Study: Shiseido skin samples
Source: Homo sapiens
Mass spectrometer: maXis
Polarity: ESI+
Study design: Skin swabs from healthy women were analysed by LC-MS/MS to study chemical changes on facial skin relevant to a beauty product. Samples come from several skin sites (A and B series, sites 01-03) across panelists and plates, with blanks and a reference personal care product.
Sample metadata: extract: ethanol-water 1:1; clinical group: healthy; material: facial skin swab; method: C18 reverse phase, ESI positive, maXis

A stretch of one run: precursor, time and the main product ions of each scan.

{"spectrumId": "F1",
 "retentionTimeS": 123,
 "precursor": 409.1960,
 "peakList": [[409.2018, 999], [321.1254, 119], [153.0753, 72], [317.1955, 71], [150.0633, 55], [380.8492, 54], [322.1207, 53], [398.2152, 51], [356.9780, 50], [368.8897, 50], [278.0869, 47], [221.1401, 46], [388.0975, 45], [377.6519, 43], [277.1079, 42], [266.1438, 42], [358.3151, 41], [311.1089, 40], [348.4307, 40], [374.9019, 35], [211.1020, 34], [206.0685, 28], [391.1982, 28], [334.8576, 26], [401.9037, 21], [298.8407, 19], [322.2270, 16]]}

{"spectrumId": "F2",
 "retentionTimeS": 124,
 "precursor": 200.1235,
 "peakList": [[154.1211, 999], [200.1263, 910], [95.0843, 188], [112.1113, 152], [155.1238, 70], [182.1193, 42], [154.1622, 36]]}

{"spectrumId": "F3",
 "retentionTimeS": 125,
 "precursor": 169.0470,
 "peakList": [[169.0498, 999], [138.0334, 279], [147.0365, 191], [160.9878, 142], [150.9744, 97], [132.8859, 69], [116.9603, 28]]}

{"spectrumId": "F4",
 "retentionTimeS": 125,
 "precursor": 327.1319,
 "peakList": [[307.1316, 999], [195.0588, 352], [193.0616, 247], [308.1355, 216], [313.1890, 112], [175.0513, 111], [280.1583, 110], [194.0708, 83], [309.1292, 59], [213.0872, 54], [194.0366, 50], [89.0553, 44], [125.0156, 44], [307.9913, 44], [233.9044, 44], [236.0900, 41], [253.0772, 41], [283.1683, 37], [291.0882, 37], [177.1115, 37], [239.1126, 34], [274.1196, 33], [263.3300, 30], [132.0299, 28], [306.1588, 28], [265.1371, 25], [149.0341, 23], [325.1751, 23]]}

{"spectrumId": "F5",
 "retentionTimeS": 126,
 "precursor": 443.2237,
 "peakList": [[161.0632, 999], [302.1480, 291], [163.0622, 37], [158.1187, 36], [283.1722, 31], [162.0622, 26]]}

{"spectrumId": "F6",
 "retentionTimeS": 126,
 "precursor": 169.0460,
 "peakList": [[147.0396, 999], [134.9746, 487], [153.0065, 415], [160.8823, 266], [161.0055, 143]]}

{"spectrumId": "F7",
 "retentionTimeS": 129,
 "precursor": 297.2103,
 "peakList": [[280.1890, 999], [283.1745, 826], [234.1824, 469], [281.1925, 132], [133.0842, 126], [89.0612, 112], [235.1907, 65], [282.1972, 48], [95.0842, 48], [262.1794, 47], [112.1142, 41], [177.1119, 35], [233.0894, 30], [97.1000, 29], [252.2364, 28], [124.1570, 27], [163.0565, 27], [123.0775, 25], [251.1810, 23], [295.1626, 22], [137.0780, 22], [151.0920, 21], [236.1831, 21], [288.1072, 21], [283.2353, 20]]}

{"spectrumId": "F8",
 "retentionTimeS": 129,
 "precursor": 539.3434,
 "peakList": [[257.1853, 999], [283.1749, 287], [321.1209, 231], [258.1904, 156], [284.1755, 44], [513.7504, 42], [277.0981, 41], [259.1956, 39], [507.4866, 37], [257.1230, 36], [195.1236, 35], [233.0733, 33], [302.1491, 31], [441.1460, 29], [320.8922, 28], [151.0907, 27], [135.1040, 25], [516.1896, 24], [158.1146, 24], [321.1779, 24], [537.2422, 23], [133.0893, 23], [284.1159, 23], [261.0759, 21], [434.4943, 20], [480.2651, 20]]}

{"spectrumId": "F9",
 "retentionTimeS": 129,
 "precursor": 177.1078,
 "peakList": [[158.9667, 999], [132.9543, 865], [125.0001, 799]]}

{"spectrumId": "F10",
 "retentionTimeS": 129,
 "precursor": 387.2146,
 "peakList": [[145.0864, 999], [207.1189, 444], [237.1329, 413], [89.0583, 391], [133.0834, 358], [225.1340, 346], [163.0957, 317], [272.8906, 315], [119.0712, 271], [227.1275, 255], [293.0655, 252], [370.8940, 240], [202.1107, 238], [250.1005, 233], [219.1227, 230], [332.8611, 223], [189.1094, 221], [323.1260, 219], [263.1473, 211], [99.0434, 204], [101.0575, 192], [177.1120, 190], [302.1496, 190], [164.1009, 178], [282.1584, 173], [226.1413, 170], [341.2334, 168], [383.2174, 159], [284.1689, 151], [178.0536, 139], [368.8454, 132], [236.8768, 122], [295.7419, 122], [371.2314, 110], [293.9582, 108], [327.2315, 103]]}

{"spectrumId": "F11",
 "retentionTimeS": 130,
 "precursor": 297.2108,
 "peakList": [[280.1890, 999], [234.1846, 341], [281.1922, 171], [283.1711, 155], [158.1201, 75], [235.1849, 62], [133.0828, 56], [95.0854, 51], [259.0916, 45], [262.1750, 39], [239.1469, 34], [295.1634, 33], [252.9227, 33], [141.0896, 31], [280.1465, 29], [123.0778, 27], [270.1514, 26], [281.0351, 26], [138.0636, 25], [227.0196, 24], [117.0888, 24], [278.8969, 23]]}

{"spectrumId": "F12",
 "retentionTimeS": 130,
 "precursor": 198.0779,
 "peakList": [[198.0814, 999], [176.0698, 182], [154.0556, 176], [189.0388, 24], [145.0503, 17], [189.0777, 15], [130.0462, 14], [163.0239, 14], [182.8030, 14], [161.0643, 13], [141.0475, 13], [139.0537, 12], [110.0289, 12], [132.0447, 12], [195.0406, 11], [137.0126, 10], [183.0371, 9], [138.9698, 7], [119.0001, 7], [193.0354, 7], [167.0738, 6]]}

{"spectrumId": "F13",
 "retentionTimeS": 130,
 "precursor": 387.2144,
 "peakList": [[387.2189, 999], [207.1216, 198], [89.0579, 146], [101.0567, 138], [145.0852, 129], [133.0851, 103], [216.8901, 93], [325.1875, 78], [251.1404, 75], [373.1763, 75], [117.0551, 67], [163.0964, 64], [107.0704, 64], [360.0949, 64], [225.8565, 59], [245.0291, 58], [212.0586, 53], [368.2335, 52], [274.8972, 49], [182.1198, 48], [327.2292, 48], [194.1115, 46], [190.1138, 45], [304.9029, 45], [102.0694, 44], [348.8709, 44], [225.1337, 43], [321.8398, 43], [263.1442, 42], [341.2325, 42], [195.1116, 41], [210.1314, 41], [340.0196, 41], [370.8719, 40], [281.1553, 40], [368.8880, 39]]}

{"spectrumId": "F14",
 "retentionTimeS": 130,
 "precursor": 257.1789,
 "peakList": [[239.1494, 999], [240.1247, 829], [89.0590, 379], [240.1489, 307], [217.0756, 273], [156.1493, 233], [98.0282, 206], [198.0858, 197], [176.9171, 195], [158.1214, 188], [212.1328, 188], [133.0865, 184], [173.1259, 181], [243.9526, 181], [156.1360, 170], [225.1186, 130], [237.9427, 121], [254.9579, 112], [250.8149, 49]]}

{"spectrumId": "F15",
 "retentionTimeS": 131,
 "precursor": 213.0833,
 "peakList": [[213.0860, 999], [160.0564, 721], [182.0702, 315], [193.0364, 278], [145.0525, 180], [191.0779, 174], [138.0460, 162], [132.0443, 148], [129.0206, 130], [123.0403, 115], [176.9320, 101], [195.1324, 78], [168.0008, 60], [194.9396, 27]]}

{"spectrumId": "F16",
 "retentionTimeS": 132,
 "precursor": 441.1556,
 "peakList": [[395.1605, 999], [396.1628, 198], [351.1296, 108], [263.0780, 97], [219.0541, 61], [307.1038, 53], [352.1315, 31], [397.1589, 27], [189.0421, 21]]}

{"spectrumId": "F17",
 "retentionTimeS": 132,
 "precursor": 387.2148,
 "peakList": [[387.2179, 999], [193.0310, 188], [149.0928, 187], [274.8926, 157], [243.0699, 154], [101.0561, 151], [340.3582, 146], [185.1074, 143], [350.8658, 142], [314.8527, 140], [164.0988, 134], [301.9029, 130], [185.1707, 123], [314.1880, 123], [207.1284, 120], [145.0822, 114], [303.1434, 114], [181.1077, 113], [119.0670, 108], [369.2124, 105], [323.1842, 100], [256.8755, 99], [335.1487, 99], [270.1808, 96], [175.0891, 92], [254.1477, 91], [325.1587, 91], [334.8591, 86], [361.2337, 85], [225.1343, 80], [317.1874, 77], [163.0951, 76], [145.9694, 68], [371.2126, 55], [145.9139, 37]]}

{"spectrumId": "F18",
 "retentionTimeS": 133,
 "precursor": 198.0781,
 "peakList": [[198.0819, 999], [176.0690, 169], [154.0561, 108], [145.0518, 19], [189.0414, 15], [132.0436, 15], [163.0284, 12], [181.0334, 10], [193.0382, 10], [110.0279, 10], [175.0286, 8], [131.0356, 7], [139.0506, 7], [189.0755, 6], [167.0594, 5], [189.1176, 5]]}

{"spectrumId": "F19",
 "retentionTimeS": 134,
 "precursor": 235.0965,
 "peakList": [[213.0862, 999], [182.0704, 517], [154.0582, 434], [193.0369, 381], [160.0565, 314], [166.9241, 176], [204.0842, 153], [172.0648, 146], [175.9296, 146], [216.9459, 143], [219.0493, 139], [191.0744, 130], [169.0613, 123], [167.0639, 117], [189.0418, 115], [176.0282, 87], [192.0791, 87], [198.9323, 86], [173.0097, 82], [201.0387, 82], [197.0325, 38], [213.2326, 34], [225.0593, 29]]}

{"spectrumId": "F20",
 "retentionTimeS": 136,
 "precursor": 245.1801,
 "peakList": [[86.0986, 999], [198.1361, 427], [197.1252, 408], [200.1298, 390], [139.1139, 356], [162.0555, 340], [175.9419, 297], [130.0830, 278], [160.9998, 253], [181.0114, 253], [204.0323, 229]]}

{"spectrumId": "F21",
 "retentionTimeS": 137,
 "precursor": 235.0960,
 "peakList": [[182.0688, 999], [167.0616, 207], [160.0559, 174], [214.0865, 99], [213.0796, 90], [193.0396, 86], [204.0780, 83], [179.1060, 78], [163.0269, 64], [191.0752, 62], [175.0245, 59], [216.0397, 50], [207.0326, 44], [182.1147, 28]]}

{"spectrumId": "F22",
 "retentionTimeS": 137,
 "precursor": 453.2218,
 "peakList": [[365.1489, 999], [130.1622, 242], [321.1176, 233], [327.1978, 202], [277.1011, 157], [215.0600, 146], [365.1996, 135], [179.0424, 116], [327.2463, 111], [373.2201, 111], [252.0784, 108], [278.0921, 108], [233.0683, 97], [189.0424, 95], [193.0617, 87], [284.1593, 87], [187.0545, 85], [446.2106, 81], [207.0534, 79], [322.1315, 79], [303.1223, 64], [448.3268, 59], [229.8107, 45], [449.8024, 43], [365.0804, 37]]}

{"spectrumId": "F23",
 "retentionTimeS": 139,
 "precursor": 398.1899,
 "peakList": [[235.0995, 999], [365.1470, 420], [327.1989, 207], [236.1053, 107], [182.0692, 102], [321.1158, 56], [207.1192, 56], [251.1438, 50], [133.0842, 50], [277.0927, 45], [357.2079, 43], [251.0695, 42], [283.1643, 41], [175.0253, 37], [237.0959, 36], [233.0715, 35], [160.0558, 35], [376.1039, 34], [195.1214, 32], [353.1729, 31], [177.1115, 29], [348.3781, 29], [168.0698, 28], [294.0564, 28], [213.0812, 27], [145.0902, 26], [233.1298, 26], [327.1452, 26], [239.1494, 24], [155.0795, 24], [103.0760, 23], [240.9787, 23], [222.0438, 21]]}

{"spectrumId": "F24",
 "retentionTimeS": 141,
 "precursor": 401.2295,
 "peakList": [[133.0853, 999], [145.0853, 512], [89.0587, 385], [177.1117, 347], [207.1211, 231], [189.1106, 229], [195.1219, 227], [101.0612, 222], [251.1480, 145], [134.0884, 118], [239.1439, 109], [295.1746, 89], [357.2058, 71], [151.0935, 67], [313.1848, 63], [163.0955, 50], [215.1229, 42], [225.1330, 40], [216.1327, 32], [87.0441, 31], [107.0736, 30], [327.2040, 29], [269.1562, 29], [296.1742, 27], [314.1925, 27], [233.1452, 26], [152.0945, 25], [119.0651, 24], [339.1996, 24], [99.0450, 23], [134.1079, 22], [102.0597, 21], [358.2411, 21], [383.2234, 21], [88.0471, 20], [196.1259, 20]]}

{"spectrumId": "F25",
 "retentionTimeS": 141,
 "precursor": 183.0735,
 "peakList": [[183.0759, 999], [159.9690, 189], [161.0626, 148], [95.0843, 58], [142.9604, 58], [142.9796, 57], [172.9517, 56], [139.0518, 53], [145.0173, 49], [151.9529, 41], [177.9776, 40], [166.0493, 36], [163.0272, 25], [162.9013, 13]]}

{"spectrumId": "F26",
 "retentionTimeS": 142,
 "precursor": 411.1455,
 "peakList": [[365.1479, 999], [321.1210, 385], [251.0836, 257], [277.1002, 255], [409.1911, 168], [183.1133, 161], [288.3233, 157], [406.8615, 150], [254.0040, 149], [383.4696, 146], [391.1929, 144], [143.1172, 141], [321.9678, 128], [164.0054, 127], [371.8602, 123], [403.2317, 117], [233.1698, 114], [147.1097, 112], [311.1866, 111], [314.8971, 105], [323.3851, 105], [363.9712, 101], [379.1616, 101], [369.2242, 98], [322.1332, 97], [263.2339, 87], [394.8977, 81], [366.1602, 79], [367.1909, 79], [181.1058, 67], [386.8949, 55], [392.8905, 54], [336.1799, 49], [255.8088, 46], [383.2514, 28], [395.7972, 21]]}

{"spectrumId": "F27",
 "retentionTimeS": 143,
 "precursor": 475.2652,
 "peakList": [[101.0588, 999], [133.0846, 980], [269.1565, 690], [145.0835, 608], [189.1169, 448], [251.1438, 429], [89.0585, 421], [325.1896, 371], [439.1813, 371], [207.1193, 334], [263.1463, 321], [395.1576, 301], [201.1069, 290], [239.1481, 274], [219.1374, 270], [431.2572, 265], [163.1004, 247], [471.8909, 245], [219.1182, 234], [387.4247, 234], [472.2733, 234], [401.2397, 226], [87.0605, 224], [435.1864, 220], [239.0862, 211], [357.2263, 207], [369.2008, 207], [308.1048, 203], [362.9055, 191], [253.1566, 184], [341.9994, 184], [263.0751, 182], [331.0104, 182], [341.0656, 178], [207.0514, 174], [225.1285, 170]]}

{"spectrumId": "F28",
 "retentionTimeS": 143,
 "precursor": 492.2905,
 "peakList": [[475.2738, 999], [476.2769, 314], [423.2191, 223], [424.2209, 101], [101.0590, 97], [163.0975, 84], [145.0853, 81], [133.0842, 61], [146.0910, 59], [99.0414, 41], [446.1989, 39], [445.2023, 38], [207.1193, 38], [475.3586, 36], [119.0642, 34], [107.0670, 32], [430.2120, 32], [463.9290, 32], [129.0958, 30], [185.1606, 29], [189.1179, 29], [269.1535, 29], [408.9812, 28], [203.1087, 28], [240.1931, 26], [474.2123, 26], [247.1206, 26], [455.1497, 26], [89.0593, 26], [380.8210, 25], [195.1156, 24], [387.9367, 24], [275.1289, 23], [195.0903, 23], [307.1754, 23], [177.1118, 22]]}

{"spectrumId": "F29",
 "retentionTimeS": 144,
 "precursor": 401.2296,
 "peakList": [[133.0846, 999], [177.1107, 618], [189.1097, 380], [145.0838, 367], [195.1230, 316], [239.1459, 302], [357.2103, 275], [89.0592, 223], [101.0606, 218], [251.1450, 183], [190.1130, 156], [383.2255, 146], [163.0932, 129], [269.1575, 127], [295.1722, 115], [283.8945, 101], [339.1945, 94], [399.4636, 94], [271.1695, 85], [221.1500, 75], [254.1189, 75], [207.1243, 73], [151.0855, 72], [396.1654, 70], [157.0748, 68], [107.0681, 67], [199.1090, 67], [246.8667, 65], [320.0709, 65], [296.1790, 64], [146.0871, 61], [350.1265, 58], [134.0913, 57], [178.1132, 55], [209.1267, 55], [284.0620, 55]]}

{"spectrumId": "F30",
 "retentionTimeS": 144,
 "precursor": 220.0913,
 "peakList": [[167.0640, 999], [145.0505, 951], [198.0839, 687], [176.0691, 353], [152.0574, 280], [154.0548, 233], [132.0411, 226], [174.0713, 222], [189.0444, 213], [207.0514, 210], [201.1207, 105], [145.0942, 103], [104.0167, 91], [114.9573, 90], [139.0546, 74], [171.0351, 73], [189.0739, 63], [145.0135, 61], [207.2237, 59], [205.0312, 46], [119.0329, 33], [189.2041, 27]]}

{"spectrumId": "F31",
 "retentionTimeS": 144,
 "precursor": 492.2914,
 "peakList": [[475.2714, 999], [476.2813, 243], [423.2162, 132], [133.0843, 71], [446.2074, 53], [145.0847, 51], [445.1988, 47], [251.1510, 44], [181.1069, 43], [477.2761, 37], [177.1095, 32], [325.1738, 32], [411.1286, 30], [219.1213, 29], [380.1170, 27], [329.3545, 25], [416.2248, 25], [475.3785, 25], [229.1200, 23], [89.0578, 23], [269.1225, 23], [269.1613, 22], [443.1723, 22]]}

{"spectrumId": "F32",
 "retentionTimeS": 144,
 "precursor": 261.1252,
 "peakList": [[229.1031, 999], [205.0658, 821], [237.0365, 802], [185.0281, 695], [219.0486, 687], [157.0683, 669], [235.0429, 642], [147.0997, 508], [250.1098, 321], [249.9906, 312], [240.8961, 169]]}

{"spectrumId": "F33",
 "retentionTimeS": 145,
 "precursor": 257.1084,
 "peakList": [[182.0697, 999], [204.0830, 964], [167.0633, 500], [160.0566, 317], [226.0984, 252], [154.0560, 187], [145.0533, 175], [189.0768, 159], [176.0689, 124], [235.1003, 110], [239.1466, 86], [168.0710, 83], [221.1439, 77], [205.0814, 76], [146.0563, 68], [237.0639, 67], [248.1039, 61], [178.9234, 60], [163.0237, 59], [237.9523, 56], [175.0465, 54], [147.0464, 53], [211.0923, 53], [123.0870, 51], [133.0827, 50], [105.0712, 49], [175.0342, 42], [219.0499, 42], [189.0420, 41], [157.0136, 39], [239.0978, 39], [191.0298, 38], [214.0544, 38], [99.0386, 37], [176.0283, 33], [179.1763, 30]]}

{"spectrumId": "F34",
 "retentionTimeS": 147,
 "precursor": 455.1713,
 "peakList": [[409.1732, 999], [410.1766, 190], [233.0710, 117], [277.0942, 82], [365.1464, 80], [251.0785, 54], [207.0524, 41], [321.1207, 37], [411.1848, 28], [259.0839, 24], [189.0448, 23], [303.1110, 23], [366.1468, 22]]}

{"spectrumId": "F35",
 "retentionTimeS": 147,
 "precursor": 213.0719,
 "peakList": [[147.0348, 999], [177.9858, 670], [168.1382, 536], [160.0438, 519], [152.9516, 493], [160.9870, 394], [179.0054, 376], [116.9612, 359], [138.0327, 350], [170.9648, 299], [205.0102, 268], [187.0034, 212], [203.0122, 173]]}

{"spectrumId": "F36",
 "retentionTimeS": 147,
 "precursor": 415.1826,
 "peakList": [[395.1845, 999], [193.0638, 364], [396.1862, 302], [413.1952, 159], [263.1056, 129], [219.0800, 86], [307.1334, 81], [195.0621, 78], [371.2259, 68], [175.0526, 58], [395.2794, 36], [372.2284, 36], [194.0676, 35], [397.1863, 30], [220.0817, 26], [176.0587, 23]]}

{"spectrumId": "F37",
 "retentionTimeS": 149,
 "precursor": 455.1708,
 "peakList": [[409.1735, 999], [233.0684, 164], [410.1751, 147], [277.0947, 135], [365.1473, 126], [251.0794, 111], [189.0414, 67], [321.1196, 55], [132.0656, 49], [303.1101, 37], [366.1534, 36], [207.0542, 35], [411.1815, 30], [259.0839, 28], [234.0715, 22]]}

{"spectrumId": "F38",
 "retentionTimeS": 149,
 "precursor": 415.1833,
 "peakList": [[395.1825, 999], [415.1855, 350], [263.1063, 293], [193.0613, 289], [219.0803, 271], [175.0532, 227], [413.1984, 176], [307.1295, 160], [279.1252, 123], [229.0611, 116], [371.2156, 113], [195.0617, 96], [396.1810, 96], [351.1691, 84], [242.1170, 70], [295.0664, 68], [107.0070, 59], [120.0770, 55], [397.2007, 54], [247.1032, 52], [368.8908, 50], [395.3510, 48], [411.1703, 46], [276.1685, 46], [327.2070, 44], [398.2790, 39], [327.8752, 37], [315.1845, 36], [396.2308, 35], [411.8697, 31], [334.8451, 28], [397.2901, 23]]}

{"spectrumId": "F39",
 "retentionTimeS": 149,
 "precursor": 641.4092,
 "peakList": [[271.2003, 999], [371.2282, 388], [272.2043, 186], [372.2345, 54], [551.0530, 47], [205.0937, 43], [458.1540, 41], [393.1929, 41], [133.0882, 40], [327.2041, 40], [272.1513, 37], [254.9364, 37], [113.0761, 36], [89.0657, 35], [221.0751, 34], [429.3248, 32], [182.0383, 32], [407.9011, 31], [410.8316, 31], [518.2696, 31], [558.5954, 31], [166.1210, 28], [402.2573, 28], [373.2291, 27], [423.8810, 27], [133.1093, 26], [425.1465, 26], [507.1476, 26], [233.0682, 25], [390.1654, 25], [237.0189, 25], [498.0850, 25], [371.2921, 24], [483.1872, 24], [317.0737, 23], [413.1544, 23]]}

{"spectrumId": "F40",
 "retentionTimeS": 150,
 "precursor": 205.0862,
 "peakList": [[205.0895, 999], [183.0767, 273], [161.0632, 160], [113.0385, 18], [167.9933, 17], [189.0464, 17], [184.0793, 15], [181.0363, 13], [163.0350, 12], [182.0697, 12], [112.9888, 11], [172.0434, 11], [184.0535, 11], [187.0192, 10], [162.9954, 8], [99.0410, 8], [145.0126, 6]]}
